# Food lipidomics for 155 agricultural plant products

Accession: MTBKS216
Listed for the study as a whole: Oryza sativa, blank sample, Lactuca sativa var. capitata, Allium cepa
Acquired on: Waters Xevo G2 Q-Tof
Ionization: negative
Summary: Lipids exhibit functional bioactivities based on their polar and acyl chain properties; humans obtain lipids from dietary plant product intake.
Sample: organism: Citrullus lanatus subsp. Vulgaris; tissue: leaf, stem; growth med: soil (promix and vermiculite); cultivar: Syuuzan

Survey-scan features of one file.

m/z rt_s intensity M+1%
320.714 68 3.5e2 -
107.026 68 2.6e2 -
109.040 68 7.2e2 -
263.894 68 2.2e2 -
297.871 68 3.0e2 -
101.930 68 2.2e2 -
257.821 68 5.6e2 -
322.711 68 3.5e2 -
563.177 69 4.6e2 31
215.870 69 2.9e2 -
206.971 69 2.3e2 -
223.838 70 3.0e2 -
243.903 70 1.9e2 -
259.821 70 2.7e2 -
187.862 70 2.6e2 -
324.713 70 2.4e2 -
162.837 71 4.2e2 -
197.811 71 6.2e2 -
136.055 72 2.8e2 -
243.902 73 2.7e2 -
180.839 73 7.0e2 -
563.175 73 6.6e2 -
257.816 73 5.7e2 -
299.866 73 2.3e2 -
341.089 74 4.9e2 -
297.871 74 2.5e2 -
144.923 74 2.8e2 -
132.868 74 3.6e2 -
263.894 74 2.8e2 -
123.056 74 2.6e2 -
178.976 74 2.0e2 -
158.977 75 2.9e2 -
259.814 75 2.3e2 -
137.008 75 2.1e2 -
257.820 75 5.2e2 -
721.369 75 3.3e2 -
324.714 75 2.8e2 -
120.057 75 2.5e2 -
303.940 75 2.0e2 -
261.896 75 2.3e2 -
134.036 75 2.0e2 -
261.892 76 2.5e2 -
195.811 76 6.9e2 -
121.042 76 2.3e2 -
322.708 77 4.5e2 -
144.881 77 2.4e2 -
221.844 77 7.5e2 -
563.180 77 5.5e2 -
311.167 77 3.2e2 -
305.937 79 3.2e2 -
562.314 79 2.9e2 -
187.859 79 2.3e2 -
144.886 79 2.0e2 -
109.040 79 7.5e2 -
189.860 79 4.7e2 -
162.839 80 5.3e2 -
322.714 80 4.2e2 -
320.721 80 2.8e2 -
341.084 80 6.4e2 -
106.039 80 2.9e2 -
243.898 80 2.7e2 -
210.948 80 2.2e2 -
160.846 80 3.3e2 -
199.805 81 5.6e2 -
299.866 81 3.9e2 -
134.864 81 2.2e2 -
474.258 81 4.0e2 -
255.822 82 5.7e2 -
144.925 82 2.3e2 -
474.272 82 5.2e2 -
206.973 82 3.7e2 -
257.815 82 3.5e2 -
1047.514 83 2.2e2 -
562.307 83 2.2e2 -
693.452 83 2.6e2 -
142.882 83 2.5e2 -
261.892 83 3.3e2 -
721.362 83 2.3e2 -
243.903 83 3.7e2 -
563.192 84 3.6e2 -
299.870 84 2.3e2 -
305.937 84 2.2e2 -
223.839 84 4.0e2 -
299.867 85 3.6e2 -
341.084 85 3.2e2 -
137.011 85 2.3e2 -
320.718 85 4.2e2 -
322.712 85 3.1e2 -
121.039 85 2.0e2 -
107.026 85 1.9e2 -
162.841 86 3.7e2 -
341.088 86 4.7e2 -
297.868 86 3.2e2 -
158.974 86 6.7e2 17
257.820 86 6.3e2 -
144.878 86 3.2e2 -
119.023 86 3.1e2 -
106.041 86 2.6e2 -
324.722 86 2.2e2 -
137.007 86 2.0e2 -
148.054 87 2.6e2 -
562.323 87 2.9e2 -
134.034 87 2.6e2 -
137.012 87 2.5e2 -
303.940 88 2.5e2 -
125.873 88 2.0e2 -
137.034 88 2.4e2 -
671.463 88 2.2e2 -
158.978 88 3.5e2 -
144.884 88 2.7e2 -
693.448 88 2.4e2 -
255.824 89 6.2e2 -
223.843 90 2.6e2 -
187.862 90 3.7e2 -
243.904 90 2.6e2 -
261.894 90 3.4e2 -
513.304 91 3.9e2 -
160.843 91 3.4e2 -
341.088 91 3.7e2 -
549.294 91 2.1e2 -
210.947 92 2.8e2 -
162.838 92 3.0e2 -
560.311 92 2.2e2 -
261.891 92 3.3e2 -
118.923 92 2.7e2 -
669.443 93 3.2e2 -
576.307 93 4.2e2 -
693.458 93 2.2e2 -
324.711 93 2.2e2 -
109.040 94 7.2e2 -
255.822 94 7.0e2 -
243.897 94 2.2e2 -
325.184 94 4.4e2 -
210.953 94 2.5e2 -
158.973 94 4.3e2 -
146.967 94 2.1e2 -
563.174 95 4.4e2 -
261.894 95 3.9e2 -
297.870 95 2.4e2 -
125.873 95 2.0e2 -
257.824 95 7.1e2 -
255.826 95 7.0e2 -
559.317 95 5.9e2 -
885.479 95 3.4e2 -
563.188 95 2.7e2 -
325.188 95 4.7e2 -
931.496 95 3.2e2 -
243.900 95 2.4e2 -
134.033 95 2.4e2 -
142.885 96 2.5e2 -
177.906 96 2.2e2 -
162.837 96 3.7e2 -
564.333 97 6.6e2 -
257.821 97 5.4e2 -
199.808 97 5.1e2 -
339.919 97 2.1e2 -
339.912 97 2.3e2 -
195.807 97 4.8e2 -
263.886 97 4.5e2 -
666.058 97 3.0e2 -
162.841 98 3.2e2 -
305.934 98 3.0e2 -
144.921 98 3.9e2 -
948.499 98 3.8e2 -
199.803 98 3.9e2 -
901.493 98 3.5e2 -
671.470 98 3.5e2 -
101.933 98 1.9e2 -
297.863 99 3.8e2 -
669.452 99 3.6e2 -
559.309 99 3.1e2 -
341.090 99 4.0e2 -
221.840 99 7.7e2 -
107.026 99 2.2e2 -
146.963 100 2.2e2 -
223.842 100 1.9e2 -
137.011 100 2.3e2 -
144.925 100 2.5e2 -
261.893 101 5.4e2 -
195.811 101 7.5e2 -
322.721 102 2.9e2 -
158.975 102 7.3e2 -
187.861 102 2.4e2 -
671.474 103 3.1e2 -
322.712 103 3.7e2 -
263.892 103 2.6e2 -
339.923 103 2.3e2 -
564.333 104 2.9e2 -
321.766 104 2.0e2 -
341.095 104 3.7e2 -
200.858 104 2.3e2 -
297.868 104 3.9e2 -
160.842 104 3.0e2 -
320.720 104 2.3e2 -
210.946 104 2.2e2 -
476.282 104 6.4e2 -
199.806 104 4.5e2 -
121.040 104 2.7e2 -
305.937 104 2.4e2 -
136.052 105 2.3e2 -
162.839 105 3.5e2 -
144.924 105 2.9e2 -
259.815 105 2.1e2 -
210.953 105 1.9e2 -
255.824 105 6.6e2 -
322.717 105 4.3e2 -
107.025 105 2.1e2 -
134.038 106 2.0e2 -
101.934 106 2.2e2 -
257.822 107 6.8e2 -
320.716 107 4.7e2 -
158.980 107 5.2e2 -
691.441 107 2.5e2 -
739.423 107 2.3e2 -
563.171 108 4.8e2 -
339.200 108 4.4e2 -
297.869 108 3.0e2 -
853.501 108 2.6e2 -
144.924 108 2.4e2 -
263.892 109 2.5e2 -
322.721 109 2.2e2 -
646.127 110 2.8e2 -
759.412 111 7.0e2 51
883.415 111 3.3e2 -
162.841 111 2.6e2 -
648.125 111 2.3e2 -
259.816 111 2.2e2 -
339.917 111 2.0e2 -
109.041 112 6.8e2 -
884.431 112 3.2e2 -
144.878 112 2.5e2 -
671.461 112 2.2e2 -
299.866 112 2.9e2 -
261.897 112 4.1e2 -
259.821 112 2.2e2 -
148.050 113 2.8e2 -
803.424 113 7.4e2 -
101.932 113 2.2e2 -
775.411 113 7.4e2 -
255.823 114 6.9e2 -
261.890 114 5.4e2 -
136.051 114 2.7e2 -
899.410 114 2.6e2 73
768.416 114 7.3e2 -
787.441 114 3.6e2 -
757.403 114 3.5e2 -
320.716 114 2.9e2 -
101.937 114 2.3e2 -
137.036 114 2.1e2 -
757.396 115 5.7e2 44
144.884 115 2.7e2 -
263.891 115 2.5e2 -
158.975 115 6.7e2 -
540.333 115 4.6e2 -
899.422 115 3.5e2 -
130.041 115 2.1e2 -
784.412 115 7.0e2 -
199.807 115 5.4e2 -
669.455 115 4.2e2 -
299.206 115 2.6e2 -
671.473 115 2.2e2 -
197.807 115 7.3e2 -
759.393 115 6.2e2 -
777.410 115 3.3e2 -
768.431 116 4.5e2 -
540.339 116 5.0e2 -
243.897 116 3.1e2 -
693.456 116 3.1e2 -
453.281 116 5.3e2 -
983.551 116 2.6e2 -
787.431 116 2.4e2 -
341.087 116 2.1e2 -
160.842 116 2.0e2 -
785.420 117 5.1e2 -
1000.546 117 2.5e2 -
144.923 117 2.5e2 -
801.460 117 3.6e2 -
670.445 117 1.9e2 -
158.978 117 6.5e2 -
137.009 117 2.2e2 -
217.853 117 2.0e2 -
693.467 117 2.0e2 -
999.553 117 4.1e2 -
121.040 118 2.2e2 -
299.868 118 2.7e2 -
123.056 118 2.0e2 -
146.965 118 1.9e2 -
259.819 119 3.8e2 -
255.821 119 7.4e2 -
263.894 119 3.3e2 -
768.420 119 2.0e2 -
261.893 119 3.5e2 -
199.803 120 6.6e2 -
693.451 120 2.4e2 -
785.408 120 2.2e2 -
767.426 120 5.9e2 -
160.843 120 3.6e2 -
881.399 120 2.0e2 -
101.932 120 3.5e2 -
722.415 120 3.4e2 -
677.411 121 2.1e2 -
134.035 121 2.7e2 -
225.797 121 3.5e2 -
148.051 122 2.5e2 -
142.885 122 2.2e2 -
223.843 122 2.2e2 -
134.897 122 1.9e2 -
162.837 122 2.9e2 -
297.870 122 2.4e2 -
121.041 123 2.1e2 -
257.822 123 4.9e2 -
223.838 123 3.0e2 -
320.715 123 2.7e2 -
695.468 123 2.1e2 -
299.865 123 2.3e2 -
669.448 124 6.2e2 -
259.817 124 2.9e2 -
713.412 124 6.6e2 -
671.469 124 4.3e2 -
162.840 124 2.6e2 -
144.922 124 2.5e2 -
160.839 124 2.0e2 -
299.204 125 2.2e2 -
137.011 125 5.5e2 -
144.878 125 3.4e2 -
932.487 125 3.7e2 -
657.204 125 6.2e2 -
915.497 126 4.1e2 -
144.925 126 2.3e2 -
225.799 126 2.3e2 -
816.481 126 2.1e2 -
257.815 126 6.6e2 -
655.212 127 7.2e2 -
815.483 127 3.3e2 -
869.497 127 3.0e2 -
703.385 127 2.9e2 -
671.456 127 2.7e2 -
137.008 127 2.6e2 -
299.871 127 2.2e2 -
221.845 127 7.7e2 -
769.450 127 4.4e2 -
134.036 128 3.4e2 -
884.512 128 2.4e2 -
770.428 128 3.2e2 -
873.461 128 2.8e2 -
324.715 128 2.1e2 -
148.049 128 1.9e2 -
322.715 129 3.2e2 -
656.209 129 2.5e2 -
838.513 129 1.9e2 -
255.825 129 5.8e2 -
257.819 129 6.4e2 -
874.481 129 2.5e2 -
297.865 129 2.2e2 -
901.491 129 2.0e2 -
494.292 130 6.8e2 -
868.508 130 3.2e2 -
805.498 130 3.0e2 -
144.922 130 3.6e2 -
857.481 130 2.2e2 -
821.511 130 7.6e2 -
627.367 130 6.5e2 -
822.504 130 3.5e2 -
867.497 130 3.3e2 -
142.885 130 2.2e2 -
656.131 130 2.2e2 -
673.248 131 5.3e2 -
695.456 131 2.5e2 -
678.374 131 2.4e2 -
613.379 131 2.3e2 -
1058.687 131 2.3e2 -
673.259 132 3.4e2 -
883.498 132 2.5e2 -
693.438 132 2.6e2 -
299.200 132 2.1e2 -
627.359 133 7.5e2 51
725.346 133 2.7e2 -
297.873 133 3.4e2 -
691.432 133 4.6e2 -
125.872 133 2.0e2 -
195.806 134 7.2e2 -
724.347 134 3.4e2 -
739.440 134 2.6e2 -
662.346 134 2.8e2 -
106.042 134 2.1e2 -
322.712 134 4.3e2 -
550.353 134 4.2e2 -
107.026 134 3.2e2 -
401.083 135 3.4e2 -
101.934 135 2.5e2 -
255.820 135 5.3e2 -
401.090 135 3.1e2 -
671.468 136 2.3e2 -
134.037 136 2.2e2 -
670.451 136 2.6e2 -
120.056 136 1.9e2 -
148.048 136 2.6e2 -
142.881 137 4.6e2 -
263.893 137 2.3e2 -
107.025 137 2.2e2 -
